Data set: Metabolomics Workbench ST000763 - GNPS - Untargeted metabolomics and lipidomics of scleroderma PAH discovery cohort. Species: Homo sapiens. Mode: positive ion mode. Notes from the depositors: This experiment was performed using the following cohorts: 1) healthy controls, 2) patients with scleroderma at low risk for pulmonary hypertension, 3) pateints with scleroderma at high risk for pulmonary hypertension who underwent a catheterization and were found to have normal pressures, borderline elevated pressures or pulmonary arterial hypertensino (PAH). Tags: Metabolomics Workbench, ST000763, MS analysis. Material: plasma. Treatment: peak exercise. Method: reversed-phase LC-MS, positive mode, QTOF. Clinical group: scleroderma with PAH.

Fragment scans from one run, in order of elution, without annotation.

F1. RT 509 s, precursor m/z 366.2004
[88.1134, 506]
[201.0448, 81]
[279.0935, 1000]
[279.1721, 67]
[324.1915, 41]
[366.2001, 363]

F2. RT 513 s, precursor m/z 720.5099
[59.0635, 272]
[88.1129, 1000]
[89.1155, 126]
[184.0747, 85]
[294.1129, 65]
[313.1449, 67]
[369.3469, 192]
[369.3651, 69]
[579.5331, 597]
[605.5484, 72]
[615.6134, 81]
[615.6465, 50]
[619.6273, 78]
[632.6292, 68]
[633.6119, 51]
[633.6403, 234]
[662.4567, 618]
[662.4833, 208]

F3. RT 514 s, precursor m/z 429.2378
[88.1113, 73]
[89.1163, 36]
[97.1085, 13]
[102.1305, 93]
[103.1315, 48]
[149.0901, 21]
[163.1100, 16]
[165.0932, 275]
[177.0927, 40]
[191.1083, 35]
[205.1223, 43]
[275.1930, 21]
[289.2140, 105]
[309.0512, 15]
[370.1835, 16]
[383.3372, 58]
[429.2436, 1000]

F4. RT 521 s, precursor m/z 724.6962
[88.1134, 1000]
[89.1155, 151]
[264.2678, 45]
[369.3509, 210]
[370.3561, 94]
[371.3591, 67]
[601.6083, 48]
[618.6191, 71]
[619.6176, 566]
[625.6359, 43]
[637.6303, 224]

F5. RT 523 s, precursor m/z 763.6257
[59.0629, 48]
[88.1162, 8]
[102.1282, 28]
[184.0734, 30]
[185.0762, 17]
[186.0732, 5]
[310.3112, 7]
[338.2900, 9]
[413.2557, 16]
[414.2740, 9]
[644.6459, 26]
[646.6317, 16]
[662.6561, 16]
[664.6179, 10]
[664.6490, 37]
[664.6758, 18]
[676.4808, 49]
[676.6409, 13]
[703.5418, 12]
[703.5726, 10]
[703.5931, 10]
[727.4833, 10]
[745.5662, 10]
[746.5798, 21]
[763.6284, 1000]

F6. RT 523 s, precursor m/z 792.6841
[88.1129, 162]
[184.0759, 14]
[306.2859, 15]
[308.3022, 10]
[310.3096, 17]
[385.2802, 9]
[387.2766, 9]
[387.2950, 8]
[389.3060, 16]
[607.5496, 7]
[705.5563, 7]
[757.6600, 10]
[792.6729, 1000]

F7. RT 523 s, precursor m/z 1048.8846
[184.0771, 65]
[413.2635, 162]
[658.6087, 1000]
[1031.7908, 54]
[1031.8364, 62]

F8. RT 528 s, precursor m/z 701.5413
[184.0714, 11]
[333.2025, 57]
[369.3625, 7]
[445.3750, 6]
[581.5385, 38]
[603.5215, 35]
[633.3327, 23]
[642.6318, 5]
[666.6210, 10]
[684.5812, 18]
[701.5452, 1000]

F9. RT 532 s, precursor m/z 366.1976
[88.1135, 479]
[201.0456, 97]
[279.0929, 1000]
[366.2010, 231]

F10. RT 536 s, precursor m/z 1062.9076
[184.0724, 53]
[308.2935, 136]
[309.3003, 63]
[310.3132, 60]
[413.2659, 106]
[638.5464, 44]
[639.5697, 45]
[640.5692, 72]
[672.6260, 1000]
[1045.8401, 513]
[1062.8926, 678]

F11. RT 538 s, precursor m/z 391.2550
[149.0232, 1000]
[167.0338, 143]
[279.1593, 85]

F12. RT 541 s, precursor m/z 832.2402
[184.0750, 16]
[207.0275, 8]
[221.0836, 32]
[281.0484, 51]
[295.1075, 13]
[341.0191, 14]
[355.0701, 174]
[369.1227, 9]
[415.0377, 33]
[429.0891, 39]
[489.0537, 10]
[503.1076, 46]
[514.3513, 8]
[577.1357, 14]
[725.3444, 16]
[754.5988, 12]
[772.6115, 42]
[773.5124, 18]
[815.2122, 13]
[832.2367, 1000]

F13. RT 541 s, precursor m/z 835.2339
[88.1140, 12]
[184.0723, 31]
[221.0859, 24]
[283.0503, 26]
[355.0667, 53]
[356.0710, 45]
[357.0708, 65]
[358.0691, 29]
[431.0808, 15]
[445.1938, 17]
[504.1179, 23]
[652.5120, 11]
[652.5951, 26]
[674.6422, 49]
[710.3808, 11]
[715.4328, 28]
[715.4520, 49]
[715.4872, 11]
[772.6123, 29]
[775.3973, 14]
[775.4109, 23]
[775.5086, 13]
[775.5677, 26]
[776.5530, 13]
[776.6002, 67]
[818.2223, 15]
[818.6221, 21]
[835.2397, 1000]

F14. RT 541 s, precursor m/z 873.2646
[59.0629, 59]
[184.0737, 64]
[575.5002, 19]
[686.6165, 26]
[786.5962, 451]
[813.4612, 29]
[855.7411, 29]
[873.2586, 1000]

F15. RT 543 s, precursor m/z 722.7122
[59.0635, 87]
[88.1127, 9]
[282.2798, 7]
[319.2251, 6]
[369.3512, 60]
[561.4871, 6]
[607.5663, 12]
[607.5848, 9]
[628.6429, 8]
[646.6495, 27]
[671.5850, 7]
[704.6942, 25]
[705.5141, 7]
[705.6116, 6]
[720.3929, 13]
[722.7125, 1000]

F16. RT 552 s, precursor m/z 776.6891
[88.1133, 152]
[118.0867, 19]
[360.3544, 47]
[640.6267, 449]
[675.6625, 156]
[680.6123, 24]
[759.7288, 73]
[776.6897, 1000]

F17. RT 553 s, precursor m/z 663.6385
[365.3287, 7]
[369.3484, 15]
[370.3488, 10]
[371.3506, 7]
[383.1450, 6]
[383.3292, 140]
[439.2104, 11]
[463.3997, 11]
[495.2645, 42]
[551.3295, 43]
[562.4109, 9]
[576.4203, 11]
[607.3919, 54]
[645.6489, 9]
[645.6790, 13]
[646.5952, 21]
[663.6436, 1000]

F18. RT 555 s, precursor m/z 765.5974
[88.1133, 96]
[660.6673, 70]
[680.6193, 1000]
[703.6027, 60]
[765.5952, 899]

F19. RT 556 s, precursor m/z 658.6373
[360.3542, 108]
[369.3521, 53]
[640.6287, 1000]

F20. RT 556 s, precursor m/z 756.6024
[100.1168, 15]
[184.0730, 28]
[337.2422, 88]
[353.2895, 10]
[365.1538, 11]
[366.1353, 12]
[671.5730, 10]
[679.5905, 13]
[688.5886, 10]
[696.3994, 10]
[696.5848, 220]
[721.5665, 10]
[738.6687, 14]
[756.6036, 1000]

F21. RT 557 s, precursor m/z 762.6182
[184.0733, 82]
[463.3793, 409]
[465.3925, 638]
[467.4091, 298]
[489.3927, 173]
[491.4087, 163]
[517.4252, 297]
[519.4383, 94]
[545.4583, 241]
[547.4673, 141]
[573.4886, 195]
[575.5063, 98]
[601.5178, 304]
[680.6192, 1000]
[702.6048, 82]
[727.6276, 48]
[745.6357, 217]

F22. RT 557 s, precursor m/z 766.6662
[88.1134, 195]
[89.1166, 21]
[102.1292, 68]
[151.0760, 15]
[184.0733, 21]
[191.1053, 13]
[264.2650, 9]
[581.5491, 20]
[625.5274, 11]
[643.6552, 12]
[660.6627, 12]
[661.6705, 103]
[679.6663, 17]
[679.6888, 19]
[681.6271, 199]
[690.5897, 10]
[722.6245, 11]
[731.6074, 8]
[731.6732, 14]
[748.7376, 8]
[749.5007, 10]
[749.6218, 82]
[766.6677, 1000]

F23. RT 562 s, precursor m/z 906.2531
[207.0323, 9]
[221.0845, 31]
[281.0512, 37]
[295.1027, 13]
[341.0177, 35]
[355.0704, 100]
[369.1243, 7]
[415.0350, 9]
[429.0888, 146]
[503.1080, 20]
[889.2363, 18]
[906.2577, 1000]

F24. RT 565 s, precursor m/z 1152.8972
[433.3685, 74]
[703.5144, 132]
[1057.7589, 36]
[1117.8417, 34]
[1135.8728, 803]
[1152.8922, 1000]

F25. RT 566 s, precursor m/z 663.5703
[277.2169, 117]
[295.2270, 280]
[369.3528, 891]
[495.2687, 41]
[551.3255, 47]
[576.4163, 47]
[607.3872, 59]
[663.5628, 1000]

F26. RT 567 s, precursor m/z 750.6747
[88.1127, 167]
[451.3753, 7]
[477.3911, 14]
[479.4126, 11]
[549.4877, 43]
[563.5047, 7]
[715.5928, 15]
[732.7172, 8]
[733.6155, 9]
[750.6658, 1000]

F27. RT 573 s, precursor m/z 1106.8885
[263.2283, 15]
[367.3379, 9]
[369.3498, 180]
[393.3521, 15]
[395.3634, 25]
[397.2607, 10]
[403.2596, 17]
[405.2527, 7]
[421.2625, 8]
[423.2722, 14]
[677.4904, 39]
[679.5132, 17]
[703.5111, 183]
[705.5404, 33]
[939.7450, 10]
[1046.7246, 27]
[1071.8538, 24]
[1089.8472, 9]
[1089.8785, 16]
[1106.8912, 1000]

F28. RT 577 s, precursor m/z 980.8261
[291.2328, 68]
[655.4913, 101]
[963.7290, 1000]

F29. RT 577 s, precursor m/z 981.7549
[291.2326, 48]
[656.4968, 77]
[964.7316, 1000]
[981.7635, 709]

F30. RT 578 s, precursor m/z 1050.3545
[88.1141, 196]
[184.0733, 392]
[185.0757, 22]
[767.6162, 25]
[768.6459, 34]
[822.6750, 38]
[937.5479, 34]
[965.7294, 28]
[965.7847, 39]
[967.5955, 27]
[983.7612, 17]
[983.7877, 38]
[985.5274, 40]
[990.5726, 17]
[999.7833, 58]
[1015.5710, 18]
[1015.8433, 36]
[1050.3542, 1000]
